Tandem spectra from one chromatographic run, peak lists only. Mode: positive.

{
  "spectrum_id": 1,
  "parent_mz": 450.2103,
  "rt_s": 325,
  "peaks": [[187.1494, 7.04], [188.1437, 53.61], [189.1487, 6.52], [201.1262, 8.17], [210.1293, 8.43], [211.1438, 6.95], [227.1440, 7.21], [237.1775, 8.86], [249.1588, 6.60], [270.1508, 20.76], [277.1402, 10.69], [285.1866, 8.69], [291.1902, 6.87], [305.1402, 6.52], [314.0916, 7.47], [320.1750, 7.47], [327.1328, 7.30], [329.1625, 8.69], [330.1677, 8.51], [390.1865, 100.00], [391.1955, 9.30], [450.2068, 22.07]]
}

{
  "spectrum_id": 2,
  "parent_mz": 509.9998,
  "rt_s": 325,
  "peaks": [[186.0757, 58.35], [189.1616, 55.24], [205.1214, 60.85], [206.0481, 63.96], [211.1462, 72.63], [222.1488, 62.71], [257.2265, 55.89], [286.1681, 59.60], [319.1979, 59.60], [333.2304, 65.82], [354.1768, 57.10], [360.2850, 67.67], [384.1738, 57.75], [424.4691, 72.03], [435.2955, 100.00], [438.2048, 68.92], [441.3020, 65.82], [459.2768, 55.89], [460.5222, 80.71], [507.2899, 62.71], [507.3287, 65.82], [508.2985, 68.92]]
}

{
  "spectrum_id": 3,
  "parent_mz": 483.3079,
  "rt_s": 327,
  "peaks": [[175.1486, 43.60], [187.1442, 38.33], [188.1534, 19.69], [189.1616, 28.83], [191.1495, 23.45], [193.1545, 16.53], [197.1318, 25.20], [205.1629, 22.39], [219.1370, 16.30], [227.1883, 26.15], [233.1532, 100.00], [239.1863, 18.87], [261.1495, 54.30], [269.1896, 15.00], [287.1949, 17.35], [307.2054, 19.46], [333.2052, 23.68], [437.3022, 18.87], [441.3369, 59.08], [449.2961, 20.63], [467.3154, 47.61], [469.3293, 56.98]]
}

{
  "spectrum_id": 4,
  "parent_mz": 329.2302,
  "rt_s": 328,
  "peaks": [[195.1429, 12.06], [202.1390, 12.84], [211.1591, 7.08], [229.1883, 5.24], [238.0247, 6.03], [243.8448, 6.95], [251.0928, 9.05], [253.0732, 9.05], [254.1342, 10.75], [272.0917, 10.75], [275.1901, 14.67], [276.1493, 8.00], [293.2118, 9.17], [295.2009, 6.95], [296.0729, 8.65], [312.1943, 11.93], [327.1785, 12.84], [329.2294, 100.00]]
}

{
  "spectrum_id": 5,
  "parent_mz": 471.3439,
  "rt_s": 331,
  "peaks": [[175.1459, 91.81], [185.1149, 62.75], [187.1496, 97.44], [189.1280, 61.22], [211.1430, 64.78], [213.1669, 88.25], [217.1561, 75.50], [231.1782, 75.50], [235.1684, 68.84], [246.1555, 85.19], [249.1713, 61.72], [281.1926, 78.56], [297.2265, 62.22], [299.2021, 80.56], [333.2499, 79.06], [383.2957, 59.15], [393.2792, 71.40], [405.1684, 61.72], [441.3462, 87.75], [453.3423, 100.00], [456.2723, 60.19], [469.2936, 68.84]]
}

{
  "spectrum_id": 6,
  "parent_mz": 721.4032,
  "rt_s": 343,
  "peaks": [[333.2031, 25.59], [335.2187, 100.00], [336.2235, 14.37], [387.1947, 3.42], [409.1718, 42.92], [410.1797, 6.59]]
}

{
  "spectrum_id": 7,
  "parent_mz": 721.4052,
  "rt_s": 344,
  "peaks": [[172.1318, 7.08], [286.0638, 5.91], [333.2030, 73.73], [334.2075, 16.24], [335.2166, 100.00], [336.2222, 16.24], [337.1031, 5.22], [337.1993, 15.44], [337.2399, 8.73], [361.2044, 5.22], [363.1513, 4.74], [409.1744, 81.25], [410.1756, 10.86], [421.2921, 4.90], [434.1349, 5.11], [437.1684, 5.38], [530.2881, 6.18], [533.2838, 5.22], [589.2437, 5.48], [627.2416, 4.68], [702.2621, 4.68], [721.3994, 5.33]]
}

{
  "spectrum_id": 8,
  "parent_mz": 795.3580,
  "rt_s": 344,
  "peaks": [[256.9564, 7.31], [309.0863, 9.58], [315.0485, 6.98], [317.2064, 7.90], [335.2218, 6.81], [369.2002, 12.61], [388.1977, 8.23], [405.1779, 6.89], [409.1757, 100.00], [410.1697, 10.59], [419.6707, 8.07], [433.1795, 6.81], [455.3073, 7.48], [498.2634, 8.15], [511.3405, 7.40], [517.7034, 6.98], [523.1097, 7.40], [527.3284, 6.81], [608.3358, 6.81], [681.1028, 7.81], [694.6989, 10.59], [795.3619, 6.98]]
}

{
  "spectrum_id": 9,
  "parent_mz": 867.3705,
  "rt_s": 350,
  "peaks": [[257.0982, 3.08], [281.1395, 3.04], [287.1139, 3.19], [359.2187, 3.38], [372.1951, 3.78], [407.3351, 3.38], [437.1917, 13.83], [438.1954, 3.56], [451.1547, 3.23], [451.2590, 3.67], [453.1652, 100.00], [454.1737, 15.36], [455.1659, 20.84], [455.2672, 3.86], [456.2745, 4.15], [488.2191, 3.45], [488.3502, 4.78], [517.2379, 3.19], [525.1434, 3.04], [550.2841, 3.97], [814.9038, 3.52], [867.3684, 5.67]]
}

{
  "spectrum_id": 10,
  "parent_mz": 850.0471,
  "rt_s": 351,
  "peaks": [[195.0716, 5.47], [213.1152, 4.22], [257.1352, 4.68], [381.2557, 4.31], [390.2343, 4.54], [422.1987, 4.54], [434.2941, 5.93], [437.1920, 21.18], [438.1885, 9.45], [487.3339, 4.35], [500.3131, 4.63], [507.1984, 5.10], [510.3217, 4.82], [575.7239, 4.59], [609.3165, 4.26], [624.8437, 4.82], [686.4387, 4.50], [756.2701, 4.17], [766.3280, 4.35], [808.0029, 100.00], [808.9991, 14.92], [817.4758, 4.77]]
}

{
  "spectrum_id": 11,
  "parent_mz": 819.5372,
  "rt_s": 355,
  "peaks": [[335.2194, 26.64], [336.2209, 6.37], [507.3073, 100.00], [508.3118, 28.74], [509.3077, 4.54]]
}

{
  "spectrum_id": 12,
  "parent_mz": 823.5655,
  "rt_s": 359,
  "peaks": [[253.1264, 4.14], [287.0593, 3.20], [333.2065, 3.02], [335.2198, 100.00], [336.2211, 17.54], [355.1663, 3.14], [511.2979, 8.92], [512.2697, 3.61]]
}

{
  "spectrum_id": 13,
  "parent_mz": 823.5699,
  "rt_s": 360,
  "peaks": [[199.0208, 12.47], [207.0984, 11.15], [239.1036, 8.25], [275.2061, 7.46], [318.2872, 9.48], [328.1106, 9.66], [331.1829, 15.89], [335.2184, 100.00], [336.2237, 38.38], [363.9127, 9.31], [389.2756, 7.73], [395.1817, 7.46], [446.1812, 11.24], [508.3133, 13.53], [511.3195, 20.28], [512.3095, 7.73], [525.3129, 7.64], [593.5846, 8.43], [613.4640, 8.25], [658.0379, 7.90], [668.1417, 8.51], [791.3994, 7.90]]
}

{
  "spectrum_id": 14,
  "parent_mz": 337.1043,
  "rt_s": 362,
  "peaks": [[182.9904, 8.14], [184.0696, 10.00], [185.1236, 5.93], [187.0003, 8.72], [189.1211, 13.49], [204.0384, 7.90], [204.1296, 8.72], [238.2522, 7.79], [244.1313, 7.09], [245.1010, 11.16], [256.2638, 19.53], [257.2711, 7.32], [271.1024, 12.09], [285.0677, 11.86], [288.2058, 8.72], [294.3156, 9.07], [309.1571, 12.56], [323.3614, 3.02], [329.0280, 4.30], [337.1059, 100.00]]
}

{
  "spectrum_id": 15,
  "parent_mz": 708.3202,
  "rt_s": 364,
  "peaks": [[225.1563, 5.90], [266.1889, 12.72], [267.1955, 10.18], [285.0793, 7.69], [337.1089, 11.51], [381.1296, 22.39], [381.2595, 8.50], [393.1539, 7.98], [409.0437, 6.19], [419.0819, 5.96], [458.2761, 6.02], [468.2199, 7.06], [491.1951, 5.96], [509.3513, 7.06], [588.1730, 6.48], [588.2835, 18.80], [589.2770, 7.06], [648.3005, 40.72], [649.2969, 14.81], [685.4500, 6.13], [706.4299, 9.55], [708.3159, 100.00]]
}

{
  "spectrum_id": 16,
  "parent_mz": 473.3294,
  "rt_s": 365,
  "peaks": [[187.1479, 44.51], [189.1679, 47.61], [199.1469, 34.16], [201.1625, 36.28], [203.1448, 39.09], [203.1773, 43.51], [204.1859, 32.52], [215.1783, 34.47], [235.1693, 34.33], [241.1581, 37.60], [245.1176, 38.26], [247.1701, 51.90], [269.1505, 58.45], [271.1704, 100.00], [273.1484, 34.33], [287.1635, 76.37], [301.2505, 54.00], [381.3170, 34.99], [411.3213, 33.67], [427.3318, 41.87], [437.3434, 35.13], [455.3148, 42.21]]
}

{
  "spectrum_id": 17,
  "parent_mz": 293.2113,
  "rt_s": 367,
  "peaks": [[202.0925, 8.28], [213.0829, 9.72], [223.1290, 8.16], [232.1408, 10.21], [237.0244, 5.04], [241.1143, 9.60], [242.1255, 11.65], [246.1090, 7.92], [259.1121, 9.12], [264.9846, 10.08], [265.1928, 4.20], [273.1398, 3.84], [287.1467, 8.88], [293.2129, 100.00]]
}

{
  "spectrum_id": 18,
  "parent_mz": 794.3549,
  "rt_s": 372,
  "peaks": [[181.1148, 4.21], [213.1221, 4.63], [232.1086, 4.53], [243.1782, 4.40], [250.1419, 4.49], [311.2256, 3.89], [323.2501, 6.38], [324.1701, 3.98], [324.2355, 4.58], [325.2370, 5.60], [365.0204, 5.28], [441.2647, 4.53], [451.3296, 3.89], [479.2792, 5.04], [512.3566, 4.86], [526.2023, 4.67], [565.7552, 4.95], [633.3593, 3.89], [674.3111, 14.06], [734.3403, 22.45], [735.3513, 14.03], [794.3564, 100.00]]
}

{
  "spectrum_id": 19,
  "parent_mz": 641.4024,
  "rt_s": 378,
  "peaks": [[205.1818, 6.00], [247.0447, 7.93], [263.2051, 6.00], [265.0376, 5.24], [274.1527, 7.31], [277.1928, 7.58], [317.1023, 5.24], [344.7050, 8.96], [358.1649, 7.79], [372.2183, 5.65], [373.1931, 5.44], [451.3141, 5.65], [459.1109, 7.37], [469.2438, 6.48], [479.3474, 11.37], [484.4169, 5.31], [499.2119, 5.58], [509.1918, 7.03], [602.1507, 5.93], [603.2351, 6.00], [624.4282, 8.34], [641.4075, 100.00]]
}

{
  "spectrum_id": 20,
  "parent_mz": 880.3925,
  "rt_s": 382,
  "peaks": [[207.0917, 4.49], [379.2442, 3.62], [393.2328, 4.07], [394.2530, 4.28], [395.2846, 7.04], [406.2176, 4.03], [481.0392, 3.79], [525.2520, 3.66], [567.2431, 3.70], [575.2460, 3.74], [581.2875, 3.70], [592.3546, 4.16], [595.0089, 4.20], [661.3939, 3.70], [692.4181, 4.77], [760.3492, 5.23], [761.3476, 9.38], [796.8369, 4.40], [820.3781, 33.50], [821.3760, 8.76], [861.4585, 3.70], [880.3947, 100.00]]
}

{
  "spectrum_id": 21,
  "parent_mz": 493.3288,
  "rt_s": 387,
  "peaks": [[190.1602, 11.38], [201.1271, 7.92], [221.0461, 12.27], [221.1148, 10.94], [236.0691, 9.38], [261.1399, 13.39], [289.0987, 7.92], [297.1279, 13.28], [329.1448, 10.83], [333.2327, 11.05], [343.2223, 8.26], [348.2726, 11.83], [367.2231, 7.92], [375.0239, 8.82], [376.0733, 10.38], [398.2274, 8.15], [407.2022, 8.37], [422.3030, 8.15], [439.3350, 12.83], [449.3422, 18.64], [477.3332, 8.59], [493.3253, 100.00]]
}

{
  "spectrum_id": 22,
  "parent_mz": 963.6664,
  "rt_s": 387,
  "peaks": [[299.1705, 3.07], [344.2358, 6.04], [385.2494, 3.28], [401.2260, 3.72], [420.2534, 3.47], [450.3361, 4.15], [456.3519, 3.00], [459.1589, 3.13], [491.3270, 5.11], [493.3307, 100.00], [494.3353, 16.76], [495.3394, 18.99], [511.3391, 4.18], [524.3020, 3.90], [590.3544, 3.00], [652.8449, 3.41], [767.6736, 3.19], [775.9349, 3.13], [907.3425, 3.28], [963.6797, 4.90]]
}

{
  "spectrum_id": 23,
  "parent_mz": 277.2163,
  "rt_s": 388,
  "peaks": [[195.0897, 24.26], [209.1096, 5.45], [223.9587, 3.48], [224.1275, 100.00], [225.0927, 4.49], [234.1375, 6.18], [234.7437, 3.99], [250.1388, 4.38], [257.2448, 4.21]]
}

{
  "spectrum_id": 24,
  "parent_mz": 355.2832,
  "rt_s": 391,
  "peaks": [[182.1158, 7.51], [193.1050, 7.60], [231.0936, 9.26], [239.0919, 6.14], [245.2279, 6.41], [246.1076, 7.79], [246.2369, 4.40], [251.0687, 5.32], [277.1097, 7.06], [291.1237, 5.87], [314.0196, 7.98], [317.1766, 26.03], [318.1884, 31.15], [332.9961, 6.05], [334.7532, 4.68], [335.1880, 100.00], [335.3265, 5.13], [336.1945, 20.80], [339.2318, 5.68], [353.1624, 9.08], [353.1950, 29.88], [355.2829, 6.23]]
}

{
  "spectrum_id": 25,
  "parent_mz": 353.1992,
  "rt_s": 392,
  "peaks": [[182.1196, 32.81], [183.1175, 19.34], [187.1508, 9.04], [200.1234, 26.29], [201.1606, 10.02], [260.1067, 10.43], [260.1697, 7.65], [283.1270, 9.04], [290.1714, 9.18], [294.2417, 10.99], [301.2111, 8.20], [313.2613, 10.71], [317.1768, 100.00], [318.1788, 13.64], [319.1832, 9.18], [320.2010, 11.54], [335.1898, 93.75], [336.1867, 30.74], [337.2060, 12.94], [351.1411, 7.93], [351.2491, 7.65], [353.1962, 76.51]]
}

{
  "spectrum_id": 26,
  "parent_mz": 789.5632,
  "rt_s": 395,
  "peaks": [[301.2134, 10.49], [319.2238, 100.00], [320.2261, 21.80], [321.2347, 3.97], [493.3285, 22.24], [494.3310, 6.15]]
}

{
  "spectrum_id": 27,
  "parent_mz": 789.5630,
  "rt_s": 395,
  "peaks": [[301.2163, 10.43], [319.2245, 100.00], [320.2245, 20.62], [449.3406, 4.40], [493.3298, 36.40], [494.3302, 9.11]]
}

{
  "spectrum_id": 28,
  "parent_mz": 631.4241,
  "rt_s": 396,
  "peaks": [[317.1783, 40.41], [318.1839, 3.45], [319.1842, 3.08], [335.1888, 100.00], [336.1902, 9.84], [337.1045, 4.06], [337.1972, 8.04], [337.2373, 5.52], [338.2070, 3.31], [353.1989, 79.10], [354.2055, 11.99], [371.2022, 3.85], [571.2427, 3.22]]
}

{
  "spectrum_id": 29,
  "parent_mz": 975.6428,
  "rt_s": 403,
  "peaks": [[211.0663, 5.77], [223.0640, 4.58], [229.0731, 24.84], [237.0832, 4.46], [241.0740, 17.05], [247.0855, 35.40], [259.0826, 31.23], [260.0954, 4.75], [269.1040, 14.66], [287.1199, 8.11], [333.1734, 28.98], [334.1720, 9.46], [335.1751, 5.37], [351.1849, 100.00], [352.1877, 26.66], [353.1883, 5.47], [367.1771, 8.80], [369.1964, 80.08], [370.1986, 13.85], [371.2082, 4.29], [387.2067, 7.93], [395.1740, 12.00]]
}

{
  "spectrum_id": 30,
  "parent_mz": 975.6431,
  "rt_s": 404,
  "peaks": [[211.0642, 9.14], [229.0731, 37.94], [241.0753, 22.22], [247.0844, 37.99], [248.0906, 11.30], [257.0722, 6.34], [259.0843, 33.91], [260.0872, 7.62], [333.1767, 36.91], [334.1766, 13.12], [347.1848, 6.34], [351.1848, 100.00], [352.1896, 9.88], [369.1939, 50.34], [387.2077, 11.30], [389.6514, 6.39], [395.1912, 6.49], [407.1732, 7.76], [517.2856, 11.00], [527.2648, 13.12], [539.2597, 11.94], [683.4205, 10.02]]
}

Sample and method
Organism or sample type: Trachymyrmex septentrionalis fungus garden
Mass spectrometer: maXis
Extract: dichloromethane/methanol
Method: C18 reversed phase, ESI, maXis Q-TOF
Material: fungus garden
Project: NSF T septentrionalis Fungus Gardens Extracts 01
